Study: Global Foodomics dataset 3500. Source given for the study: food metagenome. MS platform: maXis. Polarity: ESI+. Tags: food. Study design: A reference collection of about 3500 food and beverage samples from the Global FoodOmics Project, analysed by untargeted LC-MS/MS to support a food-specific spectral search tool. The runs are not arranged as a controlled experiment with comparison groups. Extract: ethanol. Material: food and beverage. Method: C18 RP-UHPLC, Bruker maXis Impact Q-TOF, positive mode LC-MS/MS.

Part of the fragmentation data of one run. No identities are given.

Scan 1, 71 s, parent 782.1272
mz,intensity
143.0741,2
144.0807,100
145.0849,10
161.1086,21
162.1107,3
622.0298,22
623.0344,4

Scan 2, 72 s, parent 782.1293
mz,intensity
143.0744,1
144.0807,100
145.0847,13
161.1075,22
162.1117,4
622.0281,21
623.0311,4

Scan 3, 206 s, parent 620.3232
mz,intensity
125.9916,3
245.9344,3
267.9413,3
269.9357,5
287.9463,4
289.9430,6
290.9296,3
291.9383,6
309.9532,3
311.9469,3
329.9515,3
331.9550,11
333.9475,4
351.9613,9
352.9463,4
353.9544,5
354.9410,3
373.9686,4
391.9792,3
393.9700,21
395.9652,4
411.9815,3
413.9760,18
415.9719,16
433.9837,3
455.9877,19
456.9862,3
457.9822,8
475.9927,28
477.9897,38
478.9881,4
494.0006,3
540.0064,100
541.0089,10
558.0173,37
559.0195,4

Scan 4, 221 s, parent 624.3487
mz,intensity
331.9534,2
351.9613,1
393.9701,2
413.9769,2
415.9728,2
455.9876,2
475.9937,3
477.9898,5
540.0059,11
541.0095,1
558.0160,5
622.0287,100

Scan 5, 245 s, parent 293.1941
mz,intensity
72.0825,15
156.1380,4
157.0535,6
171.0696,4
175.0636,10
176.0613,4
189.0805,5
193.0783,6
193.1210,6
194.0844,12
202.1290,9
207.0909,11
211.1269,4
212.0957,36
213.1084,3
220.1320,4
230.1061,100
231.1106,10
239.1068,3
248.1174,69
249.1219,9
252.1108,3
253.1233,3
257.1175,17
262.0951,3

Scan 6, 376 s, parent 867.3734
mz,intensity
437.1938,5
438.1929,1
453.1684,100
454.1704,32
455.1682,11
456.1711,2

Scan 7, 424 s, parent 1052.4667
mz,intensity
104.1080,7
146.9824,10
184.0736,54
185.0788,4
339.2955,6
485.2644,25
486.2701,13
504.3558,4
518.3275,9
522.3539,50
523.3615,16
528.3202,5
534.3521,4
536.3812,4
544.3389,100
545.3418,27
546.3419,4
992.4636,6
1039.6664,3
1043.7058,8
1044.7097,11
1049.6639,5
1052.4659,42

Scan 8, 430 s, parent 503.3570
mz,intensity
86.1009,3
104.1092,23
146.9821,7
184.0718,4
443.2602,5
445.2700,100
446.2701,22
459.2425,3
501.3232,3
503.3565,39

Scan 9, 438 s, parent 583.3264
mz,intensity
98.9850,15
109.1012,6
155.0116,100
184.0748,37
267.2668,9
317.0599,5
341.3052,28
342.3109,4
421.2675,6

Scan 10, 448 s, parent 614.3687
mz,intensity
122.0620,10
140.0722,15
158.0824,34
176.0904,24
184.0737,6
220.0371,15
276.0620,6
294.0751,8
341.3061,100
342.3094,22
542.3260,9
543.3296,5
548.3292,4
549.3426,4
560.3344,25
561.3435,12
562.3458,3

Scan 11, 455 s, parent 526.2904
mz,intensity
124.9371,8
125.0015,4
167.9785,29
184.0735,45
185.9906,5
341.3030,8
465.2357,100
466.2380,33
483.2452,7
524.3741,13
526.2898,57

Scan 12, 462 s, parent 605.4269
mz,intensity
124.9998,5
184.0749,54
487.2780,9
605.4271,100

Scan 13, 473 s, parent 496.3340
mz,intensity
184.0715,5
324.3276,6
355.3218,16
356.3206,8
363.3360,10
496.3309,100

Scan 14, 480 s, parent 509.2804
mz,intensity
104.1083,6
184.0735,27
240.1015,7
453.2164,7
509.2815,100

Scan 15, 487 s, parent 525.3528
mz,intensity
135.0041,3
184.0750,5
525.3531,100

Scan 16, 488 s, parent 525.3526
mz,intensity
184.0717,3
525.3527,100

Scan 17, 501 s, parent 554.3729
mz,intensity
184.0735,4
299.1970,5
554.3735,100

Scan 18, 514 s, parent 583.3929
mz,intensity
558.0157,2
583.3937,100

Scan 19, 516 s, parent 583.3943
mz,intensity
583.3221,1
583.3948,100
583.8192,1

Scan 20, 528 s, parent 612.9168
mz,intensity
612.4151,100
612.7593,2
612.9161,74
613.0150,2
613.3495,3

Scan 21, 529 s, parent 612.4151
mz,intensity
612.3079,1
612.4161,100

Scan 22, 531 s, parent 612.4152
mz,intensity
612.4152,100

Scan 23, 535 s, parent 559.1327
mz,intensity
559.1317,100
559.4092,2

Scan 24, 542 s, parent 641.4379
mz,intensity
244.9803,1
641.4364,100

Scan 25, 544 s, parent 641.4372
mz,intensity
641.4374,100
641.7759,1

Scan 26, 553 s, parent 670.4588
mz,intensity
184.0728,3
670.4582,100

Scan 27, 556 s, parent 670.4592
mz,intensity
184.0770,2
670.4579,100

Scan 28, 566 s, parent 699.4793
mz,intensity
699.4795,100
699.9022,2

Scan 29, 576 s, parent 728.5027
mz,intensity
135.0075,4
184.0743,42
339.2875,8
340.2945,5
728.4993,100

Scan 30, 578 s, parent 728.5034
mz,intensity
184.0760,16
339.2936,4
728.5017,100

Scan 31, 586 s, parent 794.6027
mz,intensity
146.9824,8
184.0742,100
185.0779,10
605.5510,5
606.5633,10
607.5667,5
611.4654,6
613.4857,4
613.5302,4
736.5352,6
737.5048,7
792.5990,5
794.6053,4

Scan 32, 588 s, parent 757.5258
mz,intensity
124.9998,2
184.0748,100
185.0786,2
361.2748,1
402.2399,5
481.2344,1
615.4957,3
619.4742,2
757.5215,29

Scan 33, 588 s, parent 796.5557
mz,intensity
146.9829,15
184.0744,100
185.0755,6
341.3083,6
591.5419,6
611.4685,9
612.4630,5
613.4922,10
655.4975,6
735.4681,4
736.5389,5
737.4852,14
793.5171,4
794.5331,6
794.6149,9
796.5670,12

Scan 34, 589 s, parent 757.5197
mz,intensity
124.9997,2
184.0750,100
185.0762,3
599.5096,1
615.5046,2
757.5213,44

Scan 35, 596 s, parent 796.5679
mz,intensity
146.9827,20
184.0736,100
185.0775,6
320.8612,5
611.4672,6
613.4824,15
614.4844,5
735.4663,9
735.5380,8
737.4933,15
738.4750,6
794.5335,6
794.6028,11

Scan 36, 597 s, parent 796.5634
mz,intensity
146.9817,16
184.0744,100
185.0768,5
359.2642,6
591.5452,6
611.4683,5
613.4833,10
614.5257,5
735.5316,6
737.4890,13
738.5205,6
739.4745,4
794.5963,7
796.5540,10

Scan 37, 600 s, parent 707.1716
mz,intensity
184.8882,2
707.1714,100

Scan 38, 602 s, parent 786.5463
mz,intensity
86.0952,2
125.0026,3
146.9855,2
184.0743,100
185.0780,8
186.0775,2
430.2689,2
578.5126,2
600.5104,3
605.5488,9
783.5674,2
784.5768,4
786.5425,71

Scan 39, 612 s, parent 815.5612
mz,intensity
124.9992,6
184.0749,97
208.0001,12
632.5742,5
637.4877,7
815.5610,100

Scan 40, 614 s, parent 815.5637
mz,intensity
184.0747,41
208.0004,15
284.8191,6
815.5612,100
